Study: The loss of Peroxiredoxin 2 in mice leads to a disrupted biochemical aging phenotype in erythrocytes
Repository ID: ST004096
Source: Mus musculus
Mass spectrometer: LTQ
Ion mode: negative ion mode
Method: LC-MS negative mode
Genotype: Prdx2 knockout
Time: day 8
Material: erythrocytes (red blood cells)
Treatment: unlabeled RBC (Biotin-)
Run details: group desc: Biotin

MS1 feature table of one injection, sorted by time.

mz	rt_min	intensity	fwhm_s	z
267.1	1.20	1.5e3	12	-
289.8	1.20	1.3e3	2	-
181.1	1.21	4.9e3	4	-
293.1	1.22	1.9e3	2	-
362.1	1.22	1.8e3	2	-
320.3	1.23	3.0e3	2	-
316.5	1.24	2.2e3	6	-
566.1	1.24	1.3e3	3	-
180.1	1.25	5.7e3	3	-
447.0	1.26	2.6e3	2	-
373.5	1.26	1.5e3	5	1
236.1	1.27	5.8e3	2	1
326.1	1.27	3.8e3	2	-
242.2	1.27	2.7e3	3	-
282.4	1.27	2.1e3	5	-
287.9	1.27	1.8e3	2	-
229.8	1.28	1.2e4	3	-
355.1	1.28	2.0e3	3	-
359.2	1.28	1.6e3	2	-
458.4	1.28	1.5e3	2	-
252.1	1.28	1.4e3	3	-
267.9	1.28	1.3e3	2	-
214.1	1.29	5.6e3	4	-
748.3	1.29	2.7e3	1	-
396.6	1.29	3.2e3	3	-
532.9	1.29	1.5e3	5	-
122.3	1.31	1.5e4	5	-
664.9	1.32	3.5e3	2	-
699.9	1.32	2.7e3	1	1
683.9	1.32	2.6e3	2	-
540.1	1.32	2.4e3	2	-
683.2	1.32	1.9e3	3	-
679.7	1.32	1.7e3	3	-
745.2	1.32	1.5e3	2	-
156.3	1.33	2.4e3	4	-
510.2	1.33	1.9e3	3	-
692.2	1.33	1.4e3	1	-
274.2	1.33	1.1e4	2	1
316.7	1.33	1.5e3	2	-
350.2	1.33	1.4e3	2	-
224.1	1.34	4.6e3	2	-
288.9	1.36	3.2e3	2	-
244.1	1.36	2.8e3	4	-
286.6	1.36	2.6e3	3	-
375.1	1.36	1.8e3	2	-
309.2	1.36	1.5e3	2	-
304.2	1.36	1.5e3	2	-
466.0	1.37	4.3e3	1	1
279.1	1.37	4.1e3	3	1
261.9	1.37	2.6e3	2	-
407.0	1.37	1.7e3	2	1
278.0	1.38	5.8e3	2	-
222.8	1.39	1.2e4	2	-
437.0	1.39	7.1e3	1	1
240.4	1.39	3.9e3	1	-
670.1	1.39	2.3e3	2	1
264.0	1.39	1.5e3	3	-
254.3	1.40	9.3e3	4	-
216.9	1.40	3.7e3	3	-
330.6	1.40	1.8e3	11	-
477.1	1.40	1.5e3	2	-
178.3	1.41	8.4e3	2	-
194.1	1.41	7.9e3	3	-
266.9	1.41	7.2e3	1	1
402.4	1.41	3.3e3	2	1
289.1	1.41	2.9e3	2	1
160.3	1.41	2.1e3	12	-
320.5	1.41	2.1e3	3	-
191.1	1.41	2.1e3	4	-
459.1	1.41	1.6e3	2	-
222.1	1.41	1.6e3	3	-
305.3	1.41	1.6e3	2	-
372.6	1.41	1.4e3	8	-
376.1	1.41	1.4e3	2	-
130.2	1.42	1.1e4	3	-
233.0	1.42	3.2e3	3	-
285.3	1.42	1.9e3	4	-
249.1	1.42	1.6e3	5	-
372.9	1.42	1.4e3	6	-
261.0	1.42	2.2e3	2	-
246.0	1.42	1.6e3	13	-
192.2	1.42	1.4e3	5	-
270.1	1.43	2.6e3	2	-
350.0	1.43	1.4e3	8	-
224.1	1.44	1.4e4	2	1
377.0	1.44	1.1e4	2	1
207.1	1.44	4.8e3	2	-
244.9	1.45	2.8e3	4	-
251.2	1.45	1.6e3	2	-
238.1	1.47	2.8e3	3	-
350.3	1.47	1.7e3	6	-
132.2	1.48	3.2e3	14	-
120.3	1.48	3.9e3	17	-
301.0	1.48	2.5e3	4	-
480.1	1.49	4.9e3	2	1
378.2	1.49	1.6e3	5	-
330.3	1.49	1.5e3	5	-
267.0	1.50	3.0e3	2	-
228.2	1.51	4.8e3	4	-
316.4	1.51	1.8e3	6	-
325.2	1.51	1.6e3	5	-
302.2	1.51	2.2e3	4	-
242.2	1.52	2.1e3	3	-
363.1	1.53	4.5e3	2	-
240.1	1.53	1.7e3	5	-
206.1	1.53	1.5e3	2	-
237.2	1.54	3.0e3	2	-
355.1	1.54	1.9e3	2	-
259.1	1.54	7.5e3	2	1
328.9	1.54	1.7e3	20	-
299.2	1.54	1.5e3	5	-
373.0	1.54	1.5e3	3	-
328.6	1.55	2.2e3	5	-
353.2	1.56	1.9e3	2	1
282.4	1.58	2.3e3	20	-
244.8	1.59	3.3e3	24	-
417.0	1.59	1.8e3	2	1
328.4	1.59	1.4e3	4	-
236.1	1.61	3.3e3	2	-
420.1	1.61	1.6e3	5	-
144.3	1.64	3.6e3	22	-
344.3	1.64	1.9e3	2	-
316.7	1.64	1.5e3	5	-
244.2	1.65	2.4e3	5	-
122.3	1.66	1.3e4	3	-
190.1	1.66	5.0e3	2	-
286.6	1.66	1.3e3	7	-
228.2	1.67	3.0e3	11	-
662.1	1.67	2.3e3	2	-
316.5	1.67	1.9e3	3	-
266.4	1.67	1.5e3	3	-
344.7	1.67	1.5e3	2	-
194.3	1.67	3.5e3	6	-
300.8	1.67	2.3e3	11	-
380.9	1.67	2.3e3	1	-
398.3	1.67	1.6e3	3	1
497.9	1.67	1.5e3	1	-
365.3	1.67	1.4e3	7	1
330.2	1.67	1.3e3	4	-
258.6	1.68	1.6e3	4	-
251.1	1.69	4.5e3	2	1
160.3	1.69	2.5e3	5	-
443.0	1.70	3.3e3	2	1
327.0	1.70	1.5e3	5	-
156.3	1.71	2.2e3	16	-
530.1	1.71	1.4e3	5	1
154.1	1.71	1.8e3	14	-
390.2	1.71	1.5e3	2	-
167.1	1.72	6.4e3	13	-
256.2	1.73	8.0e3	4	1
383.0	1.73	1.3e3	3	-
242.1	1.74	2.3e3	3	-
330.8	1.74	1.5e3	2	-
306.2	1.75	1.3e3	3	-
390.2	1.78	1.3e3	2	-
434.3	1.79	8.6e3	2	-
457.0	1.79	2.3e3	1	-
120.2	1.79	2.3e3	3	-
518.7	1.79	1.9e3	2	1
498.0	1.79	1.8e3	3	1
338.5	1.80	1.3e3	2	-
209.1	1.80	3.5e3	2	-
328.8	1.80	2.3e3	16	-
189.1	1.82	1.2e4	2	-
250.9	1.82	2.7e3	5	-
316.7	1.83	1.6e3	2	-
268.6	1.83	1.6e3	2	-
250.2	1.83	1.4e3	4	-
340.3	1.83	1.4e3	3	-
300.4	1.84	1.8e3	4	-
387.2	1.84	1.8e3	3	-
326.7	1.84	1.5e3	2	-
341.2	1.84	1.4e3	3	-
193.1	1.84	1.6e4	2	-
182.4	1.84	4.6e3	3	-
192.1	1.84	2.3e3	2	-
388.2	1.84	1.5e3	2	-
328.1	1.87	1.3e3	4	-
299.2	1.87	1.4e3	4	-
156.4	1.88	3.2e3	7	-
363.0	1.88	1.7e3	3	-
480.6	1.89	4.7e3	2	-
433.9	1.89	3.0e3	4	-
434.4	1.89	6.0e3	4	-
268.1	1.89	3.2e3	3	-
239.1	1.89	3.2e3	3	-
479.0	1.89	2.3e3	2	-
271.2	1.89	2.1e3	9	-
630.0	1.89	1.4e3	2	-
345.0	1.90	1.6e4	2	1
233.9	1.90	1.3e4	2	1
217.3	1.90	1.0e4	2	-
233.2	1.90	7.8e3	3	-
367.3	1.90	5.7e3	2	1
170.3	1.90	4.4e3	5	-
208.1	1.90	3.3e3	2	-
210.1	1.90	2.2e3	5	-
607.8	1.90	2.1e3	4	-
715.4	1.90	2.0e3	3	-
326.9	1.90	1.8e3	4	-
